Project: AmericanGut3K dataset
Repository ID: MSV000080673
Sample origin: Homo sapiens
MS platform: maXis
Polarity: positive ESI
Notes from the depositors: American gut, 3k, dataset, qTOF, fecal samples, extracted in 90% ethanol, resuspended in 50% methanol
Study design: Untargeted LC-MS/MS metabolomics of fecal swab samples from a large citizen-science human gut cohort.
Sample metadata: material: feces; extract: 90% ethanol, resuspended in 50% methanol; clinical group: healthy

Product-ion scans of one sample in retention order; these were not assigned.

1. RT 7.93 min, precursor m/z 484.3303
89.061:271 109.094:59 123.119:61 177.111:61 210.113:63 232.128:78 249.255:63 267.267:95 309.272:65 311.296:999 312.257:99 312.299:351 313.307:88 355.327:63 443.252:61 464.288:67 481.348:109 482.351:90

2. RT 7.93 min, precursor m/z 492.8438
87.043:84 89.056:187 97.099:45 107.069:46 133.088:218 166.087:46 177.109:164 199.123:63 199.178:51 215.153:49 255.229:42 267.267:63 298.275:43 311.244:71 311.293:999 312.296:231 340.717:70 441.279:50

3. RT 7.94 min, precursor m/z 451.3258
84.088:66 87.043:68 89.058:193 111.115:79 133.088:165 139.108:63 171.135:297 176.068:52 184.178:120 227.202:184 228.211:75 267.178:72 283.246:57 311.294:999 312.240:57 312.292:147 354.217:52 397.245:61

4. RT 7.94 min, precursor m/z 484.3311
89.061:103 133.085:73 144.080:63 166.092:75 173.151:51 219.118:41 267.264:55 283.164:43 311.248:51 311.294:999 312.296:335 313.304:56 321.739:45 351.706:48 464.277:42 481.263:42 481.352:49 482.350:86

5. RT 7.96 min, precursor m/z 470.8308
81.072:107 85.105:81 87.044:72 89.057:96 112.121:74 117.088:65 133.084:312 175.091:83 177.106:74 192.174:65 219.123:65 267.274:94 273.157:89 289.283:74 311.296:999 312.301:175 335.285:87 462.324:109

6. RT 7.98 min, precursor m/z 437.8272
84.086:77 90.063:106 98.984:999 99.118:74 116.994:333 169.099:93 267.178:86 267.265:106 271.259:90 311.290:307 312.305:83 334.194:67 373.196:102 392.393:83 419.372:234 420.378:86 421.372:86 435.311:64

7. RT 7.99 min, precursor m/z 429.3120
89.058:301 95.083:106 99.119:96 131.070:96 133.084:359 157.008:113 167.158:116 177.110:280 190.046:137 220.006:178 228.209:103 229.012:120 267.269:212 311.295:999 312.292:257 369.318:113 426.783:110 427.301:116

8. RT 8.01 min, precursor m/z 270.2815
161.130:105 200.201:53 270.281:999

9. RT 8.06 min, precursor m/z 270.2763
114.010:86 252.243:71 270.276:999

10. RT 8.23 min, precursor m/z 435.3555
98.984:999 116.992:99 151.101:51 212.982:45 213.010:93 214.254:49 214.982:60 227.203:86 242.293:45 268.080:43 275.062:78 281.117:97 303.118:49 311.296:879 312.299:132 334.350:58 417.079:41 433.294:70

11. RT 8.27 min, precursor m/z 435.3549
98.961:41 98.983:999 100.985:48 171.013:35 177.163:51 188.102:51 197.016:33 231.009:39 233.222:33 267.171:36 267.211:42 268.177:36 309.789:36 311.303:54 312.301:82 335.242:36 416.208:39 433.295:107

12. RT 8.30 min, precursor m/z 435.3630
98.984:999 99.985:61 162.970:75 164.987:58 174.112:72 179.002:94 194.995:94 213.011:94 214.017:105 225.040:66 229.001:44 230.006:97 333.176:88 433.285:52

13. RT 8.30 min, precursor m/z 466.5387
89.056:71 90.976:66 126.017:66 164.104:94 177.099:58 199.149:58 227.202:76 234.074:61 268.306:124 347.222:51 360.188:51 405.328:114 406.741:56 446.371:51 450.385:66 464.279:218 464.344:86 466.538:999

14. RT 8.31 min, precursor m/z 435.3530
98.984:999 100.122:39 116.994:118 169.193:39 178.999:44 194.995:134 197.013:64 198.988:37 214.978:32 281.103:52 311.296:62 318.837:30 356.346:42 433.300:148 435.347:35

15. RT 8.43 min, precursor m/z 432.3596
98.983:999 109.097:152 110.104:258 125.073:100 142.087:108 151.954:79 164.081:208 164.986:76 179.000:158 191.099:360 194.089:88 194.998:114 197.014:91 213.004:114 267.175:82 311.269:82 311.311:94 326.314:88

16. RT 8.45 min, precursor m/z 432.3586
98.983:999 109.100:132 110.105:153 116.993:75 179.005:73 180.980:80 189.092:169 190.898:80 191.108:405 195.988:78 197.014:189 198.990:127 217.079:80 229.001:78 275.115:73 414.339:99 430.280:174 432.361:130

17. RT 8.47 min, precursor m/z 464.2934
89.048:999 95.088:555 149.132:638 161.131:527 171.117:666 183.950:749 227.203:611 239.147:721 256.940:721 298.786:916 311.283:666 340.269:638 382.208:694 408.219:777 420.317:555 461.279:916 461.353:638 462.252:694

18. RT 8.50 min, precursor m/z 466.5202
126.023:684 133.098:500 157.112:736 189.116:657 195.112:868 201.167:736 215.174:841 218.190:894 225.048:447 228.186:999 229.161:868 239.148:815 252.869:526 276.127:631 302.821:500 349.146:894

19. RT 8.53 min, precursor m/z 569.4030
81.030:82 87.047:105 115.113:268 162.907:67 185.132:179 197.121:63 208.134:63 214.157:126 221.172:76 233.173:143 291.216:61 293.225:63 310.312:86 342.832:72 365.252:65 438.242:67 567.399:118 569.395:999

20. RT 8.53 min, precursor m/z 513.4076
114.020:31 123.110:34 151.024:53 156.079:31 176.959:31 190.900:35 256.260:34 282.288:34 283.126:41 283.284:32 286.052:45 369.234:46 461.859:32 468.698:32 479.067:42 510.515:38 511.358:358 513.414:999

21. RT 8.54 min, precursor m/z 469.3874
126.020:88 140.148:61 163.070:39 175.145:47 199.147:45 232.111:63 313.315:73 325.293:53 331.148:63 427.431:43 466.308:41 466.398:51 466.534:581 467.262:49 467.301:53 467.341:137 467.530:235 469.390:999

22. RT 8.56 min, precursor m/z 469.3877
115.038:44 117.069:42 151.099:39 169.105:35 177.105:44 255.228:44 261.164:45 310.048:42 341.288:36 447.254:49 453.234:33 466.290:54 466.457:44 466.532:636 467.264:49 467.333:100 467.540:332 469.389:999

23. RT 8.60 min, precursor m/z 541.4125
81.028:100 87.044:100 117.093:77 135.113:77 258.268:71 281.301:85 282.285:109 284.294:74 300.309:112 301.942:71 311.290:97 317.050:85 341.192:103 357.069:74 434.321:80 487.333:74 539.394:100 541.411:999

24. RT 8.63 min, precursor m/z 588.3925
87.042:162 99.081:126 131.055:61 175.131:72 199.132:75 227.200:999 231.156:61 303.198:77 323.229:87 334.244:69 345.734:66 558.019:90 559.008:74 585.430:72 585.919:174 586.048:87 586.414:236 588.385:820

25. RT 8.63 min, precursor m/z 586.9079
117.081:135 149.064:135 157.118:250 177.119:195 199.166:339 207.107:131 227.198:999 243.218:135 248.855:135 259.171:127 485.321:157 558.030:245 559.019:131 565.414:144 565.508:140 583.873:140 585.387:161 586.904:262

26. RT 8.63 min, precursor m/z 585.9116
179.992:116 187.114:119 193.119:107 227.199:999 228.203:141 231.174:126 283.261:232 311.289:126 351.245:116 384.024:104 399.957:104 467.449:104 525.412:166 558.017:198 582.392:104 582.863:270 582.905:192 585.905:537

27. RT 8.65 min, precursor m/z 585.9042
109.099:41 115.117:51 117.088:81 171.139:46 175.133:66 199.177:55 215.125:74 221.126:43 227.199:999 228.199:144 267.161:60 287.950:45 299.133:51 577.967:51 582.382:67 582.884:106 583.935:43 585.910:229

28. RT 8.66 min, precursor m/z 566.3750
133.084:77 177.114:128 179.075:81 195.149:70 199.167:83 227.201:745 228.202:158 233.169:113 255.230:98 282.273:192 299.303:87 309.278:79 310.289:126 310.308:201 311.305:90 555.896:83 563.369:87 566.372:999

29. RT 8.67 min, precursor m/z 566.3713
147.113:51 175.134:99 183.175:91 227.199:530 228.201:181 265.262:55 282.275:172 299.303:73 310.308:124 311.212:53 311.294:65 355.181:60 386.249:131 524.650:51 563.397:73 563.902:78 564.555:88 566.372:999

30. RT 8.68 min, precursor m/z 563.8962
76.039:90 95.088:132 175.131:137 177.112:103 199.166:127 227.199:999 282.275:140 283.267:153 299.308:108 310.308:106 311.294:87 369.335:127 386.100:87 395.246:87 530.718:135 561.323:444 562.364:103 563.892:148
